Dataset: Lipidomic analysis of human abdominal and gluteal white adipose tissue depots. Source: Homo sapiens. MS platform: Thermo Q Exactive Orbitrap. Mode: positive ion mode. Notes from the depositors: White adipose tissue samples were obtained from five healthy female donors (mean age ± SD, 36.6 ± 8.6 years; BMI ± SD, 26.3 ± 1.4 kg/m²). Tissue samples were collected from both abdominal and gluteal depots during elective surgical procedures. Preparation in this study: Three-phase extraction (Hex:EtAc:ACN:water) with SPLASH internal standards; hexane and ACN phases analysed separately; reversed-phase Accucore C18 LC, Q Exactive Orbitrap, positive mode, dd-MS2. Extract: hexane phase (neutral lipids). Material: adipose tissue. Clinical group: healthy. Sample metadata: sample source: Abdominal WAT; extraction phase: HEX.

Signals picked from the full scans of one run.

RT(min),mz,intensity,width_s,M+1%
5.55,259.133,8.0e4,53,-
5.55,371.327,7.8e4,48,-
5.55,253.180,7.8e4,19,-
5.55,267.232,7.5e4,51,-
5.55,332.280,6.5e4,24,-
5.60,378.250,9.9e5,410,21
5.60,550.421,4.5e5,67,-
5.60,458.422,2.9e5,16,-
5.60,845.613,2.1e5,16,-
5.60,1080.801,2.0e5,61,-
5.60,659.289,1.5e5,38,-
5.60,391.264,1.5e5,16,-
5.60,504.391,1.2e5,624,-
5.60,358.151,1.1e5,91,-
5.60,372.167,9.9e4,27,-
5.60,294.241,9.8e4,93,-
5.60,365.278,8.5e4,22,-
5.60,688.500,8.2e4,32,-
5.60,862.751,8.0e4,80,-
5.60,663.455,7.3e4,32,-
5.64,554.479,8.5e5,13,39
5.64,362.226,6.7e5,408,15
5.64,461.365,5.7e5,64,-
5.64,301.294,1.1e5,514,-
5.64,528.428,8.7e4,107,-
5.64,289.274,8.3e4,27,-
5.64,315.254,7.6e4,291,-
5.64,906.702,7.0e4,19,-
5.64,882.762,6.8e4,13,-
5.69,402.359,1.5e6,11,-
5.69,783.576,9.9e5,13,-
5.69,459.303,9.2e5,62,-
5.69,860.669,5.7e5,59,49
5.69,301.238,5.3e5,8,-
5.69,904.695,4.4e5,62,-
5.69,430.390,4.0e5,11,-
5.69,506.394,3.0e5,56,-
5.69,478.179,2.7e5,54,-
5.69,1036.774,2.5e5,59,-
5.69,436.400,1.9e5,29,-
5.69,334.876,1.3e5,456,-
5.69,766.693,9.0e4,46,-
5.69,680.483,8.2e4,120,-
5.73,451.319,2.7e5,13,-
5.73,474.380,2.1e5,184,-
5.73,371.102,1.5e5,70,-
5.73,726.625,9.7e4,315,-
5.78,550.391,1.6e6,11,-
5.78,478.337,7.3e4,46,-
5.78,337.236,6.8e4,32,-
5.82,392.374,2.4e5,13,-
5.82,484.381,2.2e5,56,-
5.82,298.311,1.7e5,32,-
5.82,375.347,1.4e5,35,-
5.82,427.283,1.0e5,27,-
5.82,479.179,9.8e4,54,-
5.82,686.498,7.8e4,35,-
5.87,932.627,5.0e5,13,-
5.87,772.616,5.0e5,56,46
5.87,829.618,2.9e5,22,56
5.87,824.663,2.8e5,24,56
5.87,817.646,2.4e5,56,38
5.87,905.698,2.3e5,64,-
5.91,504.361,1.2e6,62,28
5.91,497.259,1.4e5,56,-
5.91,405.301,1.1e5,48,-
5.91,862.676,9.0e4,35,-
5.96,372.328,1.2e6,8,-
5.96,728.589,5.5e5,54,40
5.96,386.400,1.4e5,70,-
5.96,483.844,7.8e4,30,-
5.96,279.181,7.2e4,64,-
5.96,557.917,7.0e4,32,-
5.96,411.173,6.5e4,19,-
6.00,338.342,8.7e5,14,-
6.00,816.642,5.2e5,56,-
6.00,456.142,7.7e4,323,-
6.00,571.462,7.0e4,40,-
6.00,344.244,6.5e4,67,-
6.05,476.330,1.3e6,64,33
6.05,490.347,1.2e5,30,-
6.05,519.360,1.0e5,43,-
6.09,702.216,7.5e5,13,65
6.09,481.285,4.8e5,56,29
6.09,684.563,4.3e5,54,44
6.09,460.307,2.6e5,62,-
6.09,364.358,1.6e5,21,-
6.09,302.145,8.6e4,96,-
6.09,336.129,8.4e4,40,-
6.09,415.107,7.8e4,40,-
6.09,774.623,7.6e4,13,-
6.18,457.273,5.1e5,54,32
6.18,640.537,3.9e5,51,38
6.23,476.355,3.1e5,11,-
6.23,454.463,9.4e4,21,-
6.27,376.315,5.9e5,16,67
6.27,751.622,2.8e5,24,-
6.27,354.301,2.5e5,13,-
6.32,464.375,1.4e6,54,30
6.32,801.555,3.9e5,11,-
6.32,596.511,3.5e5,53,39
6.32,822.484,2.8e5,11,-
6.32,881.760,1.4e5,149,51
6.32,359.206,8.7e4,264,-
6.36,565.406,1.2e6,11,43
6.36,432.301,7.2e5,11,-
6.36,656.511,1.2e5,32,-
6.36,546.438,1.0e5,64,-
6.36,636.558,9.5e4,309,-
6.41,552.485,3.6e5,53,34
6.41,324.327,1.4e5,62,-
6.41,273.262,1.3e5,555,-
6.41,661.467,8.2e4,16,-
6.41,362.291,6.8e4,16,-
6.45,423.327,3.6e5,16,-
6.45,356.910,1.7e5,649,-
6.45,257.100,1.1e5,179,-
6.45,551.394,1.1e5,13,-
6.45,307.857,1.1e5,419,-
6.45,683.368,8.9e4,56,-
6.45,554.419,8.6e4,21,-
6.49,525.312,1.4e6,11,-
6.49,450.338,8.5e5,8,40
6.49,472.320,5.1e5,8,-
6.49,424.898,1.5e5,795,-
6.49,294.241,1.1e5,72,-
6.49,421.322,1.1e5,24,-
6.49,441.888,9.9e4,512,-
6.49,907.778,8.1e4,61,-
6.49,504.861,7.5e4,258,-
6.54,385.874,9.7e4,296,-
6.54,293.175,9.1e4,104,-
6.54,259.133,8.9e4,77,-
6.54,257.191,7.9e4,69,-
6.54,369.264,7.1e4,32,-
6.54,431.317,6.8e4,13,-
6.54,396.908,6.8e4,59,-
6.54,556.422,6.2e4,27,-
6.58,427.358,2.6e5,11,-
6.58,407.314,8.4e4,40,-
6.58,371.327,7.2e4,56,-
6.58,342.374,6.9e4,29,-
6.58,476.308,6.8e4,29,-
6.58,716.532,6.8e4,16,-
6.63,341.233,7.4e4,69,-
6.63,499.080,6.2e4,24,-
6.63,443.834,6.1e4,32,-
6.67,312.327,1.7e6,24,21
6.67,517.431,9.9e5,43,-
6.67,447.384,2.8e5,13,-
6.67,365.278,9.8e4,53,-
6.72,659.289,1.3e5,59,-
6.72,426.843,9.3e4,355,-
6.72,882.763,7.7e4,24,-
6.72,253.180,7.6e4,77,-
6.72,558.438,7.5e4,24,-
6.72,601.524,7.2e4,77,-
6.72,919.817,6.7e4,19,-
6.72,267.232,6.4e4,27,-
6.76,266.173,2.5e5,61,-
6.76,372.167,8.3e4,48,-
6.76,370.129,7.5e4,77,-
6.76,322.272,7.0e4,40,-
6.80,338.343,7.9e5,13,24
6.80,400.416,1.1e5,24,-
6.85,478.390,1.1e6,56,28
6.85,446.317,5.3e5,11,-
6.85,502.412,3.5e5,59,30
6.85,508.459,3.4e5,56,31
6.85,471.288,3.4e5,32,33
6.85,518.434,1.8e5,40,-
6.85,460.365,1.8e5,168,-
6.85,426.395,8.0e4,21,-
6.85,453.863,7.7e4,245,-
6.85,376.271,6.8e4,29,-
6.85,916.798,6.4e4,32,-
6.89,552.198,1.1e6,29,50
6.89,509.325,1.0e6,37,31
6.89,327.254,9.6e5,40,19
6.89,371.102,1.5e5,32,-
6.89,434.376,1.5e5,13,-
6.89,561.339,9.9e4,27,-
6.89,483.843,8.3e4,136,-
6.89,505.354,7.7e4,16,-
6.89,411.120,6.9e4,50,-
6.89,504.321,6.2e4,16,-
6.94,326.342,3.3e5,59,-
6.94,464.432,3.3e5,51,34
6.94,463.380,8.5e4,11,-
6.94,356.290,6.6e4,40,-
6.98,966.798,9.1e4,35,-
7.03,445.333,1.8e5,27,-
7.03,971.754,1.5e5,40,63
7.03,467.315,1.4e5,27,-
7.03,317.886,1.3e5,379,-
7.03,964.783,1.1e5,19,68
7.03,612.166,1.1e5,29,-
7.07,776.234,6.9e5,13,73
7.07,710.492,4.1e5,11,56
7.07,687.416,3.3e5,11,-
